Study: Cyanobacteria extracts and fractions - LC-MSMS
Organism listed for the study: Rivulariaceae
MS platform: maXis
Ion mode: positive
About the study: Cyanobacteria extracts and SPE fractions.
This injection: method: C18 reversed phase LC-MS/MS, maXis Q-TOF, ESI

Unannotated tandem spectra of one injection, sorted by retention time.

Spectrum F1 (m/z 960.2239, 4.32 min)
Product m/z,intensity
337.165,5.3
339.185,53.3
340.187,18.7
341.198,29.6
342.203,6.2
357.191,12.9
644.009,100.0
645.013,12.8
674.750,4.8
779.651,4.7

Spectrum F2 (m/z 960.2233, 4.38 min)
Product m/z,intensity
339.184,56.0
340.185,7.3
341.200,43.4
342.200,5.7
343.213,9.0
357.204,7.4
358.202,8.2
429.074,5.3
588.262,6.1
644.011,100.0
645.017,15.0
646.019,6.6
692.837,7.1
864.709,5.3

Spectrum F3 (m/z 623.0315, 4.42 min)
Product m/z,intensity
269.925,3.6
289.932,5.2
331.944,10.3
351.951,7.1
353.946,4.9
393.964,18.4
413.971,13.0
415.967,11.8
455.983,16.8
457.979,4.6
475.990,19.0
477.985,31.7
478.983,3.9
540.004,83.3
541.006,9.1
558.015,27.3
623.031,100.0

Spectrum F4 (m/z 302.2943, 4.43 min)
Product m/z,intensity
79.023,2.2
84.929,2.4
88.046,7.1
105.042,4.5
106.059,5.1
107.057,2.2
119.058,2.5
135.093,3.9
147.058,3.1
147.094,2.5
157.078,4.5
167.003,4.0
175.090,2.5
187.097,2.2
213.127,2.5
224.929,2.8
256.943,2.6
258.268,2.4
284.282,25.8
285.284,2.8
302.294,100.0

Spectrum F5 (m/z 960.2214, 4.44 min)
Product m/z,intensity
337.174,6.3
339.182,54.0
340.188,16.5
341.199,30.6
342.202,6.5
343.217,7.9
613.188,4.9
644.011,100.0
645.023,5.3
646.017,6.6

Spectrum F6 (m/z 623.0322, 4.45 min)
Product m/z,intensity
289.931,6.3
291.927,3.7
331.944,8.4
333.942,3.7
351.951,7.5
353.946,4.3
393.963,19.2
395.961,3.6
413.970,12.1
415.966,12.1
455.983,17.5
457.979,5.3
475.990,19.0
477.985,32.5
478.984,3.8
540.004,88.5
541.007,9.4
558.016,27.2
623.031,100.0

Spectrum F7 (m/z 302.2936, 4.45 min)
Product m/z,intensity
102.065,6.1
102.946,5.3
105.044,5.1
106.059,10.9
119.061,5.0
131.062,7.6
145.078,7.4
147.093,6.9
168.999,5.4
171.097,5.7
185.075,5.1
214.110,4.9
284.286,25.5
285.283,7.9
300.347,4.8
302.293,100.0

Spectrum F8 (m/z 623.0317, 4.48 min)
Product m/z,intensity
289.932,5.5
331.944,7.8
351.951,6.4
353.946,4.2
391.967,3.8
393.964,16.7
413.971,12.9
415.966,10.8
455.983,19.2
457.980,5.2
475.989,18.9
477.985,32.3
540.004,87.2
541.005,10.2
558.015,29.7
559.016,3.5
623.032,100.0

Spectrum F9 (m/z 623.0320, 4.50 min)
Product m/z,intensity
125.966,4.0
269.924,4.5
287.936,3.8
289.931,7.9
331.943,9.7
351.953,8.9
353.948,4.7
393.963,20.8
395.962,4.1
413.971,14.3
415.966,12.5
455.982,16.9
457.979,5.7
475.989,20.0
477.986,37.6
478.982,4.7
540.004,95.1
541.007,11.2
558.015,32.2
559.018,4.0
623.032,100.0

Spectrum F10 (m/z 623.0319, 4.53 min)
Product m/z,intensity
289.930,6.6
331.945,9.6
351.951,8.0
353.948,4.9
393.964,21.2
413.970,13.1
415.967,12.6
455.982,16.4
457.978,5.8
475.989,18.5
477.986,33.7
478.981,3.8
540.004,86.6
541.007,9.4
558.015,29.2
623.032,100.0

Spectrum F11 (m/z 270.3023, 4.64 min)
Product m/z,intensity
84.930,0.7
102.101,4.3
134.901,1.0
136.949,0.9
143.065,1.6
156.071,1.3
160.900,0.9
184.187,2.5
186.203,35.6
187.207,4.7
270.302,100.0

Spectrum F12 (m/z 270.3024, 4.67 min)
Product m/z,intensity
85.072,1.1
100.084,0.7
102.100,2.6
184.187,3.1
186.203,32.6
187.205,2.6
270.302,100.0

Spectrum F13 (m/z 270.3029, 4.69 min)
Product m/z,intensity
83.017,1.0
84.933,1.4
95.056,1.1
98.959,1.1
102.101,2.3
105.043,1.3
132.902,1.0
136.949,1.2
154.962,1.4
160.903,1.4
184.188,3.2
185.192,1.0
186.202,35.9
187.207,5.7
187.983,0.9
188.897,1.7
224.926,1.4
238.245,1.1
270.303,100.0

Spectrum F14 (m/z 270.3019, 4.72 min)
Product m/z,intensity
85.070,1.9
97.970,1.5
98.948,1.3
128.038,1.3
136.951,1.5
148.989,1.4
154.963,1.5
156.076,1.7
159.092,1.8
160.903,3.2
184.187,2.8
186.203,23.5
187.206,3.9
270.302,100.0

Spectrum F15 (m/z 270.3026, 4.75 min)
Product m/z,intensity
84.936,1.6
97.963,3.5
133.950,2.2
136.952,5.0
154.961,2.5
160.902,1.7
183.863,1.6
184.188,1.8
186.204,13.9
187.206,3.5
188.900,1.8
216.938,2.0
226.236,3.6
270.302,100.0

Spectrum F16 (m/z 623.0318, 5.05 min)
Product m/z,intensity
269.924,3.9
289.932,6.4
331.944,11.2
351.951,8.8
353.946,5.6
393.964,21.3
395.960,3.7
413.970,12.1
415.966,11.9
455.983,18.8
457.980,5.8
475.990,21.4
477.985,36.0
478.984,4.0
540.004,88.0
541.006,10.2
558.016,29.0
623.032,100.0

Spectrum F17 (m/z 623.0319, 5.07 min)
Product m/z,intensity
269.924,4.2
289.932,6.0
291.925,3.8
331.943,12.3
351.952,6.7
353.946,4.3
393.964,19.9
395.959,3.7
413.970,13.0
415.965,12.4
455.983,15.8
457.979,5.9
475.989,18.4
477.986,34.5
478.985,3.8
540.004,89.6
541.007,11.1
558.015,27.7
623.032,100.0

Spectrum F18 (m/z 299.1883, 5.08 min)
Product m/z,intensity
84.929,12.5
91.031,7.6
102.099,14.0
115.975,7.8
121.076,9.9
131.061,9.0
133.079,15.1
135.057,9.2
135.089,7.9
145.079,22.8
156.936,11.2
157.080,16.2
158.905,12.4
161.076,14.3
167.062,7.7
173.114,12.1
174.085,7.8
186.202,100.0
187.207,24.2
203.088,8.4
250.923,15.0
281.180,7.9
285.014,7.9

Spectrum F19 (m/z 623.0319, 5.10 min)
Product m/z,intensity
289.932,4.5
331.944,9.5
351.951,5.1
353.946,3.5
373.956,3.5
393.963,15.0
413.971,10.3
415.967,9.5
455.982,16.0
457.979,4.8
475.989,16.5
477.985,30.6
478.987,3.5
540.004,81.8
541.005,10.9
558.015,24.5
623.031,100.0

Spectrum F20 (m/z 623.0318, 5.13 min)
Product m/z,intensity
289.932,6.0
290.915,3.5
291.928,3.7
311.938,3.4
331.944,10.0
351.951,7.6
353.946,3.5
373.957,3.6
393.962,17.3
413.971,12.7
415.966,10.6
455.982,17.0
457.977,4.9
475.989,18.3
477.985,30.6
478.984,3.5
540.004,83.0
541.007,9.4
558.016,26.3
623.032,100.0

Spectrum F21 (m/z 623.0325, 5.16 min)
Product m/z,intensity
269.924,4.5
289.931,5.4
331.944,9.0
333.939,4.1
351.951,8.1
353.946,4.3
373.957,3.7
393.963,18.7
413.970,11.6
415.967,10.2
455.982,16.2
457.979,6.6
475.991,16.8
477.985,30.8
478.984,3.9
540.004,87.3
541.008,10.5
558.015,26.9
623.032,100.0

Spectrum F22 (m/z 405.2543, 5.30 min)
Product m/z,intensity
107.022,5.5
130.978,12.9
214.901,5.4
293.124,9.3
302.926,5.1
343.875,5.2
403.196,7.2
405.256,100.0

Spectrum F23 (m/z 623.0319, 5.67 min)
Product m/z,intensity
269.924,3.9
287.935,3.7
289.932,6.3
290.917,3.7
331.944,9.4
351.951,7.7
373.957,3.7
393.964,19.1
395.959,4.4
413.972,12.7
415.967,13.7
455.983,17.1
457.978,6.2
475.990,19.0
477.985,33.4
478.986,3.6
540.004,90.8
541.006,10.2
558.015,28.2
623.032,100.0

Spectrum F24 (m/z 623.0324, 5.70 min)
Product m/z,intensity
289.931,5.6
331.943,8.9
333.939,4.2
351.951,7.4
353.946,4.1
393.963,20.7
395.960,3.8
413.971,13.6
415.966,10.7
455.983,16.6
457.978,5.1
475.990,19.3
477.986,32.2
478.980,3.5
540.004,85.4
541.006,8.8
558.015,27.2
623.032,100.0

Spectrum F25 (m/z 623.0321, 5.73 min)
Product m/z,intensity
125.967,3.6
269.924,3.6
287.935,3.4
289.931,6.9
290.917,3.8
331.943,10.5
351.950,6.8
352.936,3.7
373.957,3.5
393.964,18.8
395.960,4.0
413.970,11.0
415.967,13.1
455.981,16.4
457.979,5.1
475.990,20.0
477.985,33.3
478.984,3.9
540.003,87.6
541.007,8.9
558.015,26.0
623.032,100.0

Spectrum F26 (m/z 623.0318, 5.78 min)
Product m/z,intensity
269.923,3.6
289.932,5.5
331.944,9.3
351.951,5.7
393.963,19.5
395.961,4.0
413.971,12.0
415.967,11.4
455.983,15.7
457.979,5.0
475.990,19.8
477.986,31.3
478.984,4.1
540.004,81.3
541.007,9.8
558.014,26.3
623.032,100.0

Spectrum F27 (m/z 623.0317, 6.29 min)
Product m/z,intensity
289.931,5.1
331.943,8.7
351.951,6.2
353.948,4.0
393.964,19.4
413.971,11.4
415.966,12.0
455.984,15.8
457.980,4.7
475.988,17.3
477.985,32.2
478.983,4.0
540.004,80.9
541.006,9.5
558.015,26.2
623.031,100.0

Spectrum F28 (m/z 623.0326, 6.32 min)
Product m/z,intensity
289.931,6.3
329.949,3.5
331.944,10.7
351.950,5.7
353.947,3.8
373.957,3.7
393.963,19.8
413.970,12.1
415.966,9.7
455.983,17.8
457.980,4.0
475.989,16.8
477.986,29.8
478.981,3.5
540.004,84.0
541.006,10.0
558.015,27.5
623.032,100.0

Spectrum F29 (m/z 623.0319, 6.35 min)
Product m/z,intensity
269.923,3.6
287.936,3.8
289.930,5.9
331.944,10.7
351.951,7.3
353.948,3.7
393.964,18.9
395.959,4.2
413.970,12.5
415.966,11.0
455.983,17.6
457.981,5.5
475.990,20.8
477.985,31.3
540.004,90.2
541.007,10.5
558.014,27.7
623.032,100.0

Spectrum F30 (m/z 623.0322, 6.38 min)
Product m/z,intensity
289.931,6.1
331.943,9.6
351.952,8.2
393.964,17.4
413.972,11.1
415.966,9.6
455.982,12.4
457.979,4.1
475.989,15.4
477.986,30.0
478.988,3.5
540.004,76.8
541.006,8.8
558.015,23.0
623.032,100.0

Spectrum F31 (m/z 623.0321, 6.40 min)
Product m/z,intensity
125.967,4.0
269.924,4.2
289.931,6.2
331.944,8.5
351.951,7.3
353.948,4.3
373.956,4.0
393.965,19.5
413.971,11.7
415.966,11.6
455.982,17.1
457.980,5.0
475.990,19.4
477.985,31.0
478.985,4.7
540.004,85.8
541.007,9.2
558.014,28.9
623.032,100.0

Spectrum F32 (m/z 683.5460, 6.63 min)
Product m/z,intensity
128.931,6.4
200.931,5.7
262.908,10.4
353.257,100.0
354.262,17.7
355.181,8.4
369.227,5.3

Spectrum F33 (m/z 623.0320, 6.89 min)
Product m/z,intensity
269.923,4.0
289.931,6.2
331.944,9.3
351.953,6.6
353.948,4.1
393.963,17.2
413.970,11.6
415.967,11.0
455.982,15.8
457.978,4.6
475.990,18.0
477.985,29.2
540.004,80.0
541.006,8.8
558.016,28.3
623.032,100.0

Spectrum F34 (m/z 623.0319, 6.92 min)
Product m/z,intensity
289.932,5.5
331.945,8.5
351.951,6.8
373.956,3.6
393.965,16.9
395.959,3.6
413.970,11.4
415.966,10.5
455.982,14.2
457.979,4.6
475.990,16.1
477.985,32.2
478.985,3.6
540.004,76.1
541.007,10.4
558.015,26.2
623.032,100.0

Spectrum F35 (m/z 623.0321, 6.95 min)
Product m/z,intensity
289.931,5.1
290.915,4.0
291.927,3.5
331.943,9.8
333.938,3.9
351.951,6.4
353.947,3.4
373.956,3.8
393.963,18.4
413.971,11.8
415.967,10.3
455.983,16.0
457.980,4.5
475.989,16.8
477.985,30.5
478.983,3.4
540.005,83.2
541.007,9.5
558.015,26.0
623.032,100.0

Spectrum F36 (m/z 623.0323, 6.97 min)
Product m/z,intensity
289.931,5.2
331.945,9.3
351.952,5.9
353.946,3.5
393.964,16.2
413.971,10.5
415.968,11.3
455.982,16.2
457.980,4.2
475.989,18.3
477.986,29.4
478.984,3.5
540.004,81.2
541.008,8.9
558.015,25.0
559.018,3.6
623.031,100.0

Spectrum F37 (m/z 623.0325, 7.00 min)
Product m/z,intensity
125.967,3.5
287.936,3.6
289.931,6.4
290.916,4.0
331.944,9.3
333.941,3.7
351.951,5.8
353.948,3.8
393.964,16.8
413.971,10.1
415.967,11.9
455.983,15.8
457.981,4.3
475.990,18.7
477.986,32.1
478.982,3.5
540.004,84.4
541.007,8.0
558.015,27.3
623.032,100.0

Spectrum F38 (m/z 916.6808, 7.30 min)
Product m/z,intensity
104.080,33.8
184.054,15.7
216.907,7.2
226.942,6.1
350.225,5.7
510.391,38.5
511.394,18.2
512.712,5.8
548.541,6.9
590.373,5.2
899.666,5.7
916.686,100.0

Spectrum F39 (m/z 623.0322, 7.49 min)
Product m/z,intensity
289.932,4.2
291.926,3.9
331.944,9.4
351.951,6.7
353.946,3.7
373.958,4.4
393.963,19.7
413.971,11.1
415.967,11.0
455.983,17.2
457.979,5.0
475.990,18.1
477.985,33.0
540.004,85.1
541.007,9.5
558.015,28.9
559.020,3.8
623.032,100.0

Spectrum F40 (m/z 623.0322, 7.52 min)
Product m/z,intensity
269.924,3.6
289.932,5.0
290.919,3.7
329.948,3.6
331.944,8.7
351.951,7.4
353.946,3.8
391.971,3.5
393.963,16.1
413.971,11.4
415.966,11.2
455.983,14.0
457.981,5.5
475.990,17.9
477.985,32.2
540.004,83.0
541.006,9.3
558.015,25.8
623.032,100.0

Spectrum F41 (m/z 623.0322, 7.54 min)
Product m/z,intensity
289.931,6.3
331.944,10.9
351.952,7.7
373.957,4.2
393.964,21.3
395.960,5.0
413.971,12.3
415.966,13.6
455.983,18.7
457.977,5.4
475.990,17.7
477.985,31.5
478.986,4.3
540.004,88.9
541.006,9.5
558.015,31.5
623.032,100.0

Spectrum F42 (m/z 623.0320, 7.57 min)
Product m/z,intensity
289.933,6.2
290.915,3.8
331.944,9.5
351.950,6.6
353.949,5.3
393.963,18.8
413.970,12.7
415.965,12.9
455.983,18.8
457.981,5.4
475.990,19.8
477.986,36.0
540.004,90.5
541.007,9.5
558.015,31.2
623.032,100.0

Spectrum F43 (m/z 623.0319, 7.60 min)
Product m/z,intensity
289.930,6.3
290.916,4.2
291.928,3.5
331.944,8.8
351.951,6.6
353.947,4.8
373.958,3.9
393.964,15.6
413.971,10.3
415.966,9.7
455.982,16.2
457.979,5.3
475.989,16.8
477.985,30.5
478.983,3.7
540.004,81.2
541.007,9.5
558.015,24.8
623.032,100.0

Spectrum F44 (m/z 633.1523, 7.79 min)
Product m/z,intensity
158.942,8.0
184.871,10.4
226.865,5.6
226.937,4.6
294.850,3.7
329.231,6.8
362.849,3.5
633.149,100.0

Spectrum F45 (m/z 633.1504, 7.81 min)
Product m/z,intensity
184.870,2.3
185.869,0.6
224.048,0.6
225.048,0.9
284.999,0.8
299.052,1.0
301.051,0.8
303.006,0.6
346.783,0.6
355.059,0.7
356.055,0.7
357.061,1.0
358.054,0.6
633.150,100.0

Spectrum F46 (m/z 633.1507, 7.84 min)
Product m/z,intensity
160.894,1.2
162.883,1.0
184.870,2.7
185.871,1.2
225.045,1.1
226.867,1.5
226.936,1.3
252.862,1.1
284.800,1.6
346.774,1.9
348.779,0.9
357.064,1.8
588.600,0.9
633.150,100.0

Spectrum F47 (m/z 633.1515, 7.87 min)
Product m/z,intensity
158.941,4.8
184.868,9.8
284.803,4.9
404.741,4.2
446.712,2.8
447.710,3.6
633.151,100.0

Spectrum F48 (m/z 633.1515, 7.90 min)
Product m/z,intensity
90.949,4.0
158.944,8.1
161.116,3.6
162.888,4.8
184.871,16.1
226.864,5.7
284.800,9.7
294.855,7.0
302.829,3.7
346.768,3.8
428.826,3.6
633.151,100.0

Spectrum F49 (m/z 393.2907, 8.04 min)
Product m/z,intensity
149.000,100.0
150.006,6.0
167.010,5.6
184.869,16.8
393.290,26.8

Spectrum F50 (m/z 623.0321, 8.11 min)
Product m/z,intensity
269.924,3.7
289.931,5.2
311.936,3.5
331.944,9.3
351.952,5.8
393.963,17.8
395.961,4.0
413.971,12.5
415.965,11.0
455.983,15.2
457.979,5.9
475.991,16.4
477.986,29.2
478.983,3.9
540.004,79.9
541.007,9.4
558.016,25.9
623.031,100.0

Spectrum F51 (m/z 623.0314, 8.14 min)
Product m/z,intensity
269.923,4.2
287.934,3.9
289.931,5.7
331.944,8.2
351.950,6.0
352.936,3.7
353.946,4.5
393.962,19.0
413.970,12.2
415.967,10.3
455.984,15.2
457.979,6.2
475.991,17.5
477.985,29.7
540.004,75.4
541.007,8.6
558.016,25.4
559.019,4.4
623.032,100.0
